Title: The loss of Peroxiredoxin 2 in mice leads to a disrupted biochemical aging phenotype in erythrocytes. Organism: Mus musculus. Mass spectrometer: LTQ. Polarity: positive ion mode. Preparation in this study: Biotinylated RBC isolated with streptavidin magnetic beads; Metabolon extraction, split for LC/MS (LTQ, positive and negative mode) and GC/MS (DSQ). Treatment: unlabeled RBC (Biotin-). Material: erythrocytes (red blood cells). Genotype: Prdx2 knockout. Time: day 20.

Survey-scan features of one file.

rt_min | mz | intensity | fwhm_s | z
5.91 | 792.0 | 1.9e4 | 3 | -
5.91 | 927.8 | 1.6e4 | 2 | 1
5.91 | 920.2 | 1.6e4 | 4 | -
5.91 | 686.2 | 1.4e4 | 7 | -
5.91 | 448.3 | 1.2e4 | 8 | -
5.91 | 915.3 | 1.2e4 | 6 | -
5.91 | 646.4 | 1.0e4 | 3 | -
5.91 | 311.3 | 9.7e3 | 6 | -
5.91 | 119.0 | 8.4e3 | 7 | -
5.92 | 180.2 | 6.7e4 | 11 | -
5.92 | 790.5 | 3.7e4 | 2 | -
5.92 | 777.7 | 3.3e4 | 3 | -
5.92 | 172.3 | 3.1e4 | 2 | -
5.92 | 371.4 | 3.0e4 | 4 | -
5.92 | 469.6 | 2.7e4 | 2 | -
5.92 | 377.3 | 2.6e4 | 8 | -
5.92 | 104.2 | 2.0e4 | 6 | -
5.92 | 780.5 | 1.8e4 | 5 | -
5.92 | 177.0 | 1.8e4 | 14 | -
5.92 | 386.4 | 1.8e4 | 4 | -
5.92 | 729.5 | 1.8e4 | 3 | -
5.92 | 160.3 | 1.7e4 | 8 | -
5.92 | 313.9 | 1.6e4 | 3 | -
5.92 | 546.7 | 1.6e4 | 3 | -
5.92 | 904.3 | 1.4e4 | 5 | -
5.92 | 294.2 | 1.4e4 | 3 | -
5.92 | 536.1 | 1.3e4 | 4 | -
5.92 | 851.7 | 1.2e4 | 3 | -
5.92 | 132.2 | 1.2e4 | 4 | -
5.92 | 291.3 | 9.5e3 | 8 | -
5.92 | 615.6 | 8.8e3 | 4 | -
5.92 | 701.6 | 7.9e3 | 4 | -
5.92 | 838.5 | 4.2e4 | 4 | -
5.92 | 149.0 | 3.9e4 | 10 | -
5.92 | 195.0 | 2.6e4 | 10 | -
5.92 | 781.6 | 2.6e4 | 6 | -
5.92 | 858.4 | 2.3e4 | 5 | -
5.92 | 844.5 | 2.3e4 | 4 | -
5.92 | 254.2 | 1.7e4 | 5 | -
5.92 | 757.9 | 1.7e4 | 3 | -
5.92 | 705.2 | 1.6e4 | 3 | -
5.92 | 301.2 | 1.6e4 | 14 | -
5.92 | 443.2 | 1.5e4 | 2 | -
5.92 | 304.2 | 1.5e4 | 4 | -
5.92 | 840.5 | 1.5e4 | 7 | -
5.92 | 849.5 | 1.4e4 | 8 | -
5.92 | 233.3 | 1.4e4 | 4 | -
5.92 | 236.2 | 1.4e4 | 6 | -
5.92 | 855.5 | 1.3e4 | 4 | -
5.92 | 340.4 | 1.3e4 | 2 | -
5.92 | 458.2 | 1.3e4 | 4 | -
5.92 | 585.3 | 1.2e4 | 6 | -
5.92 | 289.1 | 1.2e4 | 4 | -
5.92 | 430.4 | 1.2e4 | 6 | -
5.92 | 476.0 | 1.2e4 | 5 | -
5.92 | 886.7 | 1.1e4 | 5 | -
5.92 | 222.2 | 1.1e4 | 5 | -
5.92 | 321.3 | 1.1e4 | 5 | -
5.92 | 586.3 | 1.1e4 | 4 | -
5.92 | 496.3 | 9.3e3 | 2 | -
5.92 | 293.2 | 8.7e3 | 4 | -
5.92 | 146.2 | 7.5e3 | 2 | -
5.93 | 770.5 | 4.3e4 | 6 | 1
5.93 | 387.4 | 4.2e4 | 3 | -
5.93 | 547.8 | 4.1e4 | 3 | -
5.93 | 820.5 | 3.1e4 | 6 | -
5.93 | 280.1 | 2.3e4 | 5 | -
5.93 | 896.6 | 2.2e4 | 5 | -
5.93 | 366.1 | 2.0e4 | 4 | -
5.93 | 421.2 | 1.7e4 | 8 | -
5.93 | 542.3 | 1.7e4 | 5 | -
5.93 | 308.2 | 1.6e4 | 9 | -
5.93 | 326.3 | 1.5e4 | 3 | -
5.93 | 178.2 | 1.5e4 | 6 | -
5.93 | 272.2 | 1.4e4 | 4 | -
5.93 | 241.2 | 1.2e4 | 3 | -
5.93 | 904.7 | 1.2e4 | 6 | -
5.93 | 509.6 | 1.1e4 | 4 | -
5.93 | 428.2 | 1.0e4 | 3 | -
5.93 | 842.2 | 8.0e3 | 5 | -
5.93 | 156.2 | 6.8e3 | 4 | -
5.94 | 783.8 | 5.8e4 | 2 | -
5.94 | 643.1 | 3.6e4 | 4 | -
5.94 | 376.2 | 2.4e4 | 2 | -
5.94 | 852.2 | 2.0e4 | 1 | -
5.94 | 524.0 | 1.7e4 | 2 | -
5.94 | 190.2 | 1.6e4 | 2 | -
5.94 | 813.6 | 1.4e4 | 2 | -
5.94 | 644.8 | 1.3e4 | 5 | -
5.94 | 549.3 | 1.2e4 | 2 | -
5.94 | 767.7 | 1.1e4 | 3 | -
5.94 | 467.1 | 1.1e4 | 3 | -
5.94 | 916.2 | 9.4e3 | 5 | -
5.94 | 412.3 | 6.6e4 | 2 | -
5.94 | 205.1 | 5.2e4 | 17 | -
5.94 | 829.4 | 2.5e4 | 4 | -
5.94 | 858.9 | 2.5e4 | 6 | -
5.94 | 843.9 | 1.4e4 | 5 | -
5.94 | 535.5 | 1.2e4 | 3 | -
5.94 | 870.7 | 1.1e4 | 5 | -
